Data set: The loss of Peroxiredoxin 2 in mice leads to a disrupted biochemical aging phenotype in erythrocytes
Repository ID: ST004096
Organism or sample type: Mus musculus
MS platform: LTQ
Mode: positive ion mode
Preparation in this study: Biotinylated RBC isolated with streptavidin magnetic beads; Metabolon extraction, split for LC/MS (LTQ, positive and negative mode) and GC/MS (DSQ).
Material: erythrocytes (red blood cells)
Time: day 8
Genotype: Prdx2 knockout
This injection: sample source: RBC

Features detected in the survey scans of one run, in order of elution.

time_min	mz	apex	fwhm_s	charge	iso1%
3.96	400.2	8.8e3	2	-	-
3.96	414.2	8.7e3	3	-	-
3.96	406.1	8.0e3	4	-	-
3.96	416.2	6.9e3	8	-	-
3.96	222.0	2.4e4	4	-	-
3.96	221.2	1.8e4	6	-	-
3.96	263.1	1.2e4	9	-	-
3.96	423.2	6.8e3	2	-	-
3.97	227.1	4.9e4	4	-	-
3.97	190.1	4.4e4	4	-	-
3.97	172.3	4.4e4	8	-	-
3.97	511.4	2.8e4	2	-	-
3.97	191.1	2.0e4	39	-	-
3.97	502.9	6.9e3	3	-	-
3.98	471.1	3.7e4	2	1	28
3.98	518.4	1.6e4	2	1	35
3.98	512.0	1.3e4	4	-	-
3.98	186.1	5.7e4	34	-	-
3.98	344.1	8.0e3	10	-	-
3.99	426.2	9.2e3	8	-	-
3.99	456.3	7.4e3	3	-	-
4.01	533.4	2.0e4	2	1	27
4.01	331.1	1.7e4	13	-	-
4.02	540.3	1.8e4	2	1	29
4.03	329.0	1.5e4	5	-	-
4.03	264.1	1.2e4	5	-	-
4.03	496.0	9.7e3	2	1	44
4.03	340.2	7.1e3	13	-	-
4.04	248.1	1.2e4	11	-	-
4.05	359.1	5.9e4	2	1	20
4.05	361.2	2.1e4	2	-	-
4.05	362.1	9.5e3	2	-	-
4.05	320.2	8.9e3	4	-	-
4.05	555.4	3.2e4	1	1	23
4.05	562.1	1.1e4	3	-	-
4.05	321.2	1.1e4	3	-	-
4.05	412.3	9.8e3	3	-	-
4.05	408.8	8.1e3	3	-	-
4.06	128.3	1.0e4	25	-	-
4.06	367.3	9.8e3	11	-	-
4.06	423.1	6.8e3	7	-	-
4.07	254.1	2.6e4	3	-	-
4.07	411.8	2.0e4	9	-	-
4.07	410.7	1.8e4	5	-	-
4.07	426.0	1.2e4	10	-	-
4.07	650.3	1.2e4	3	1	66
4.07	275.2	8.3e3	6	-	-
4.08	399.2	1.8e4	2	1	36
4.08	268.1	1.8e4	3	-	-
4.08	413.3	1.1e4	4	-	-
4.08	277.1	9.0e3	8	-	-
4.08	577.4	3.1e4	2	1	19
4.08	411.2	2.6e4	11	-	-
4.08	584.9	8.3e3	2	-	-
4.09	584.4	1.3e4	3	-	-
4.09	478.2	1.1e4	2	-	-
4.10	159.1	2.0e4	12	-	-
4.10	588.5	1.1e4	2	-	-
4.10	584.1	8.2e3	3	-	-
4.10	443.4	8.0e3	3	-	-
4.10	356.1	4.6e4	2	1	27
4.10	155.1	2.7e4	62	-	-
4.10	122.2	9.6e3	10	-	-
4.10	634.1	8.6e3	2	1	48
4.10	450.3	6.9e3	3	-	-
4.11	409.4	1.3e4	14	-	-
4.11	589.4	1.1e4	3	-	-
4.11	592.6	7.5e3	4	1	37
4.11	620.2	6.9e3	4	-	-
4.12	599.4	3.7e4	2	1	14
4.12	295.3	1.3e4	3	-	-
4.12	590.5	1.1e4	3	-	-
4.13	606.4	1.4e4	1	-	-
4.13	607.3	8.9e3	2	-	-
4.13	294.1	1.3e4	3	-	-
4.13	328.1	9.6e3	6	-	-
4.13	384.3	8.0e3	5	-	-
4.13	811.2	7.6e3	3	-	-
4.13	609.6	7.4e3	2	-	-
4.13	414.2	7.2e3	6	-	-
4.13	608.6	7.1e3	2	-	-
4.14	216.1	2.7e4	8	-	-
4.14	270.0	2.6e4	2	-	-
4.14	287.0	1.3e4	7	-	-
4.14	502.0	8.7e3	6	-	-
4.15	337.1	9.1e3	6	-	-
4.15	621.2	7.8e3	3	-	-
4.15	374.2	1.1e4	3	-	-
4.15	628.4	9.3e3	2	-	-
4.15	648.2	7.2e3	3	-	-
4.16	410.7	2.1e4	4	-	-
4.16	426.1	1.6e4	3	-	-
4.16	368.3	1.3e4	3	-	-
4.16	427.1	8.6e3	2	-	-
4.16	440.1	8.5e3	3	-	-
4.16	340.6	7.9e3	3	-	-
4.17	284.2	1.3e4	14	-	-
4.17	810.5	1.2e4	3	-	-
4.18	575.0	3.9e4	2	-	-
4.18	576.1	2.8e4	2	1	46
